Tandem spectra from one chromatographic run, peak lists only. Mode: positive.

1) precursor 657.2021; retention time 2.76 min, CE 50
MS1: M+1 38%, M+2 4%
# Peak m/z, RA
84.082, 8603
102.693, 9999
115.490, 7382
153.009, 8061
458.626, 9071
619.219, 9789

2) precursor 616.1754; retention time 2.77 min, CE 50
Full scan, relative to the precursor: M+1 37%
# Peak m/z, RA
467.096, 253
468.103, 539
481.109, 301
482.118, 848
483.126, 1490
496.135, 353
497.142, 5151
498.150, 8100
557.162, 8075
616.176, 9999

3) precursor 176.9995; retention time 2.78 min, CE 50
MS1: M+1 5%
# Peak m/z, RA
40.961, 9999
71.426, 4028
134.662, 4365

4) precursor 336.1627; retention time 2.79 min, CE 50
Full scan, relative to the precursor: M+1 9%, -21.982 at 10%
# Peak m/z, RA
51.940, 9989
52.717, 9999
55.435, 7944
60.870, 7499
84.860, 8710
189.507, 8935

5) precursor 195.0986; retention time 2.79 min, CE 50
# Peak m/z, RA
45.033, 9999
89.060, 3047
110.949, 1005
121.832, 879

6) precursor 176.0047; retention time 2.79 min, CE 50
# Peak m/z, RA
44.097, 8256
47.944, 9037
59.439, 8988
78.465, 9286
78.942, 9999
129.393, 9945

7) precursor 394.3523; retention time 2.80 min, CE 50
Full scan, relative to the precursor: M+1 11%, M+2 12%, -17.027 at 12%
# Peak m/z, RA
120.043, 3906
134.096, 3994
163.820, 3518
323.257, 7714
394.349, 9999

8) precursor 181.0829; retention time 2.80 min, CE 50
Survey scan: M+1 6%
# Peak m/z, RA
45.045, 9999
51.259, 4484
55.084, 4052
55.681, 4604
64.450, 4592
72.252, 4357
131.173, 4899

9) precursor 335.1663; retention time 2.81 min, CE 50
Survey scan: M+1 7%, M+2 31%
# Peak m/z, RA
66.337, 9809
97.538, 8920
114.699, 9999
135.435, 9613
162.649, 8979
200.999, 9667

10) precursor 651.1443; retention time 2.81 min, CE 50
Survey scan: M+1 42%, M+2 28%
# Peak m/z, RA
482.118, 4362
483.128, 4431
497.141, 5712
498.147, 5263
541.134, 3481
542.137, 4099
557.165, 4963
592.137, 1999
615.168, 9999
651.149, 2732

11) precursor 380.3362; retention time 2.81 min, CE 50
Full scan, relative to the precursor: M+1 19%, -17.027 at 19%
# Peak m/z, RA
62.425, 9779
63.953, 9311
89.060, 9999
104.664, 9833
112.889, 8500

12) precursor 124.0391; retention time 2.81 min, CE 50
# Peak m/z, RA
111.875, 744
124.039, 9999

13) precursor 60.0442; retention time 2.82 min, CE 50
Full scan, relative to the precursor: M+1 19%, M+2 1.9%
# Peak m/z, RA
42.034, 109
43.018, 3166
60.044, 9999

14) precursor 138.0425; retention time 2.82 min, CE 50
# Peak m/z, RA
55.934, 3617
110.035, 3224
111.038, 8310
120.039, 9999

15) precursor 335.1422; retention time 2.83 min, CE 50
# Peak m/z, RA
52.709, 9140
63.264, 9057
63.965, 8168
71.404, 7973
74.359, 9999
246.274, 9970
249.394, 8197

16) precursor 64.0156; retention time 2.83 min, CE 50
# Peak m/z, RA
45.244, 9999
46.042, 8017
46.812, 9618
48.003, 8075
51.179, 8061
53.373, 8070
59.437, 8359

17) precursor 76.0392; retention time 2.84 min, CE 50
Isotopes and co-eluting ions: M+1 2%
# Peak m/z, RA
55.693, 3630
76.039, 9999

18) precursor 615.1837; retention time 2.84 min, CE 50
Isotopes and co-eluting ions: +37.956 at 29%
# Peak m/z, RA
233.070, 669
263.159, 739
467.115, 728
482.129, 1554
496.152, 5278
497.156, 7084
498.153, 1565
556.170, 6406
557.166, 1743
615.183, 9999

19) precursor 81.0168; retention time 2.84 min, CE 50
# Peak m/z, RA
40.738, 1207
52.501, 945
63.006, 1288
65.994, 2297
81.017, 9999

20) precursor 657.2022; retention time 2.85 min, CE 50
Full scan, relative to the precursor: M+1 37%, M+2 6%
# Peak m/z, RA
87.436, 9071
110.586, 8803
193.255, 9999
195.375, 9716
208.047, 8339
260.297, 9315

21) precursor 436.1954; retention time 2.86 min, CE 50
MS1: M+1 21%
# Peak m/z, RA
90.832, 9052
152.840, 9999
221.298, 9516
275.164, 9008

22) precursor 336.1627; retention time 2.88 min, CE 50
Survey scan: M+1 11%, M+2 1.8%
# Peak m/z, RA
52.439, 9418
57.818, 9457
60.399, 9843
72.441, 9872
98.012, 8949
114.238, 9257
173.775, 9394
193.434, 9999
196.317, 9584
329.019, 9276

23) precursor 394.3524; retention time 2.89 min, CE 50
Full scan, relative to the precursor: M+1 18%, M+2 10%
# Peak m/z, RA
51.900, 7438
292.732, 9634
329.888, 8905
379.994, 9999

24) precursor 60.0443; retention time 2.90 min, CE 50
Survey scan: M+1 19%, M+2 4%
# Peak m/z, RA
42.034, 148
43.018, 3564
60.044, 9999

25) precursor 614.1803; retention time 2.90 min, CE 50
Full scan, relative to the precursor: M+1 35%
# Peak m/z, RA
466.108, 712
468.126, 390
479.114, 307
480.124, 732
481.132, 1093
494.138, 447
495.146, 4660
496.154, 8227
555.167, 7778
614.180, 9999

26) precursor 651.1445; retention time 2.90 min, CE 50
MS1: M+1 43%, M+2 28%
# Peak m/z, RA
482.119, 2780
483.125, 4780
496.138, 1444
497.142, 5746
498.149, 5620
541.130, 2235
542.139, 3432
557.162, 5859
615.168, 9999
651.147, 2491

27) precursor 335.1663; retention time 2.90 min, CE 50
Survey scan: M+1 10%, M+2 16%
# Peak m/z, RA
58.421, 9999
157.817, 9838
298.759, 9447

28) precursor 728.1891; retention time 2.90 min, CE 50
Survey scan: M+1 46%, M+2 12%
# Peak m/z, RA
128.151, 2759
158.995, 3393
223.740, 2863
521.141, 9999
594.172, 7397
619.977, 2798

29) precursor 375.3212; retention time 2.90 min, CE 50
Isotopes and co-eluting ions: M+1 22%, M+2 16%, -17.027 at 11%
# Peak m/z, RA
84.251, 9999
135.270, 8813

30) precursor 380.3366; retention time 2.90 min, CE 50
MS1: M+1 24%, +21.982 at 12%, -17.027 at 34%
# Peak m/z, RA
78.084, 8813
200.967, 9579
264.739, 9149
289.742, 9999

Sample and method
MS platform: Thermo Orbitrap Exploris 240
Run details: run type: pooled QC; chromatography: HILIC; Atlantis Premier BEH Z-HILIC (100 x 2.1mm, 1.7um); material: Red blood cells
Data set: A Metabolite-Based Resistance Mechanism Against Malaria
